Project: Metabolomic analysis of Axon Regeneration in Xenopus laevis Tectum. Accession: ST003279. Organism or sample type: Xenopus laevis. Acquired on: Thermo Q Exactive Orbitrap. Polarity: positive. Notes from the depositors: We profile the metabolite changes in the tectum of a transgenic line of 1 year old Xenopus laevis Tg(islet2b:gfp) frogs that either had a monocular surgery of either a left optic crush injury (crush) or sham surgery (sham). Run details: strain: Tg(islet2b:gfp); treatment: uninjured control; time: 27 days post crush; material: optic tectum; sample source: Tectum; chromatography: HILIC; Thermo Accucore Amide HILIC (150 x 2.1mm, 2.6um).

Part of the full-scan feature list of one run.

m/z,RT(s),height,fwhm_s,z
208.1174,88,5.6e5,4,-
215.1248,88,4.2e5,5,-
675.3252,88,3.7e5,4,-
195.1223,88,3.7e5,5,-
296.2423,88,2.6e5,5,-
146.9800,88,2.3e5,4,-
499.2206,88,1.7e5,4,-
789.4677,89,2.5e5,7,-
121.0162,89,1.7e5,5,-
102.1279,93,2.0e6,4,-
353.1443,93,2.0e6,4,1
263.0881,93,2.0e6,4,1
282.3148,93,2.0e6,4,1
240.1799,93,2.0e6,4,-
130.1589,93,1.9e6,4,-
328.2320,93,1.9e6,4,1
196.2055,93,1.8e6,4,1
476.3052,93,1.8e6,4,1
664.4611,93,1.8e6,4,1
79.9902,93,1.8e6,4,-
69.0453,93,1.7e6,4,-
228.2680,93,1.7e6,4,1
346.3094,93,1.7e6,4,1
305.1561,93,1.6e6,4,1
698.4223,93,1.6e6,4,1
444.3307,93,1.4e6,4,1
478.2916,93,1.4e6,4,1
308.2422,93,1.3e6,4,1
141.1383,93,1.3e6,4,-
217.1041,93,1.3e6,4,-
273.1664,93,1.3e6,4,1
520.3314,93,1.3e6,4,1
349.1822,93,1.2e6,4,-
182.1899,93,1.2e6,4,1
261.1301,93,1.2e6,4,-
118.1226,93,1.1e6,4,-
100.1123,93,1.1e6,4,-
708.4873,93,1.1e6,4,1
118.0863,93,1.1e6,4,-
296.2424,93,1.1e6,4,-
81.0452,93,1.1e6,4,-
742.4483,93,1.1e6,4,1
318.2783,93,1.0e6,4,-
326.3772,93,1.0e6,4,1
372.2581,93,1.0e6,4,-
123.0790,93,1.0e6,4,-
337.1454,93,1.0e6,4,1
472.3620,93,9.9e5,4,1
208.1175,93,9.8e5,4,-
203.1750,93,9.2e5,4,-
393.2083,93,9.0e5,4,1
212.1487,93,8.6e5,4,-
95.0607,93,8.3e5,4,-
506.3230,93,8.2e5,4,1
313.3203,93,8.1e5,4,1
285.3273,93,7.6e5,4,1
314.3044,93,7.6e5,4,-
126.1276,93,7.5e5,4,-
366.2911,93,7.5e5,4,1
285.2892,93,7.4e5,4,-
277.1133,93,7.3e5,4,-
87.0921,93,7.3e5,4,-
132.1017,93,7.1e5,4,-
348.3251,93,7.0e5,4,-
239.1482,93,6.9e5,4,-
338.2598,93,6.8e5,4,1
336.2734,93,6.6e5,4,-
242.2835,93,6.6e5,4,-
97.0763,93,6.6e5,4,-
462.2967,93,6.4e5,4,-
368.4240,93,6.4e5,4,1
114.1277,93,6.2e5,4,-
313.1976,93,6.2e5,4,1
428.3360,93,6.1e5,4,-
493.3121,93,5.9e5,4,-
437.2345,93,5.9e5,4,-
251.1847,93,5.8e5,4,-
258.2784,93,5.7e5,4,-
752.5133,93,5.7e5,4,1
434.2656,93,5.6e5,4,-
250.2007,93,5.6e5,4,-
365.1562,93,5.6e5,4,-
195.1223,93,5.5e5,4,-
400.3046,93,5.4e5,4,-
564.3572,93,5.4e5,4,1
268.2110,93,5.3e5,4,-
116.1070,93,5.2e5,4,-
168.1572,93,5.2e5,5,-
550.3490,93,5.1e5,4,-
786.4744,93,5.1e5,4,1
516.3881,93,5.1e5,4,1
299.3050,93,5.0e5,4,-
416.2842,93,5.0e5,4,-
312.2887,93,4.9e5,4,-
153.1383,93,4.7e5,4,-
527.2732,93,4.5e5,4,-
270.2784,93,4.4e5,4,-
587.2731,93,4.4e5,4,-
222.1694,93,4.3e5,4,-
460.3101,93,4.3e5,4,-
597.3381,93,4.2e5,4,1
271.2737,93,4.2e5,4,-
553.3121,93,4.1e5,4,-
331.2081,93,4.1e5,4,-
158.1536,93,4.1e5,4,-
409.1822,93,4.1e5,4,-
119.1179,93,4.0e5,4,-
581.3644,93,4.0e5,4,1
71.0820,93,4.0e5,4,-
321.1300,93,4.0e5,4,-
312.3615,93,3.9e5,4,-
280.1901,93,3.9e5,4,-
537.3382,93,3.9e5,4,-
106.0864,93,3.8e5,5,-
631.2992,93,3.8e5,4,1
270.3147,93,3.7e5,4,-
371.0912,93,3.7e5,4,-
91.0545,93,3.7e5,4,-
560.4140,93,3.6e5,4,-
115.1230,93,3.6e5,4,-
326.2527,93,3.5e5,4,-
481.2606,93,3.5e5,4,-
374.3406,93,3.4e5,4,-
675.3251,93,3.4e5,4,-
641.3643,93,3.4e5,4,-
543.2471,93,3.3e5,4,-
387.0859,93,3.3e5,4,-
90.0917,93,3.3e5,5,-
453.2083,93,3.1e5,4,-
483.2471,93,3.1e5,4,-
148.0965,93,3.1e5,4,-
195.1488,93,3.1e5,5,-
608.3838,93,3.1e5,4,-
449.2860,93,3.0e5,4,-
228.2316,93,3.0e5,4,-
278.2321,93,2.9e5,5,-
347.1298,93,2.9e5,4,-
796.5395,93,2.9e5,5,-
625.3905,93,2.8e5,4,-
283.1744,93,2.7e5,5,-
436.2623,93,2.7e5,5,-
389.1765,93,2.7e5,6,-
594.3748,93,2.6e5,4,-
101.1076,93,2.6e5,4,-
526.4298,93,2.6e5,4,-
509.2862,93,2.5e5,5,-
302.2835,93,2.5e5,4,-
334.2863,93,2.5e5,4,-
495.0891,93,2.5e5,4,-
129.1385,93,2.4e5,4,-
255.1560,93,2.4e5,4,-
277.0767,93,2.3e5,6,-
202.1797,93,2.3e5,5,-
354.2838,93,2.3e5,4,-
512.4142,93,2.2e5,8,-
424.3620,93,2.2e5,6,-
82.0530,93,2.2e5,4,-
159.1125,93,2.2e5,4,-
272.2940,93,2.1e5,5,-
97.0399,93,2.1e5,6,-
330.3145,93,2.1e5,4,-
127.1229,93,2.1e5,4,-
405.0522,93,2.0e5,4,-
145.1696,93,2.0e5,4,-
830.5001,93,2.0e5,4,-
460.2748,93,1.9e5,8,-
150.1274,93,1.9e5,4,-
394.3224,93,1.9e5,13,-
394.3515,93,1.9e5,5,-
571.2991,93,1.9e5,4,-
589.2702,93,1.9e5,4,-
497.2345,93,1.9e5,4,-
181.1694,93,1.9e5,4,-
114.0662,93,1.9e5,5,-
280.2992,93,1.9e5,4,-
230.2473,93,1.8e5,4,-
474.2902,93,1.8e5,4,-
468.3881,93,1.8e5,4,-
94.0654,93,1.8e5,5,-
403.1922,93,1.8e5,7,-
340.3929,93,1.8e5,5,-
212.2004,93,1.8e5,6,-
340.3564,93,1.7e5,6,-
206.1018,93,1.7e5,4,-
386.2373,93,1.7e5,4,-
380.3359,93,1.7e5,6,-
144.9819,94,5.5e5,3,-
215.1249,94,5.1e5,4,-
296.2939,94,4.9e5,4,1
132.0030,94,4.6e5,3,-
277.1042,94,3.6e5,4,-
155.1442,94,3.5e5,4,-
173.0781,94,3.1e5,5,-
146.9800,94,2.3e5,4,-
156.0418,94,2.0e5,10,-
140.0679,94,1.7e5,8,-
116.1070,98,2.1e6,4,-
353.1443,98,2.0e6,5,1
111.0918,98,1.9e6,5,-
81.0452,98,1.8e6,4,-
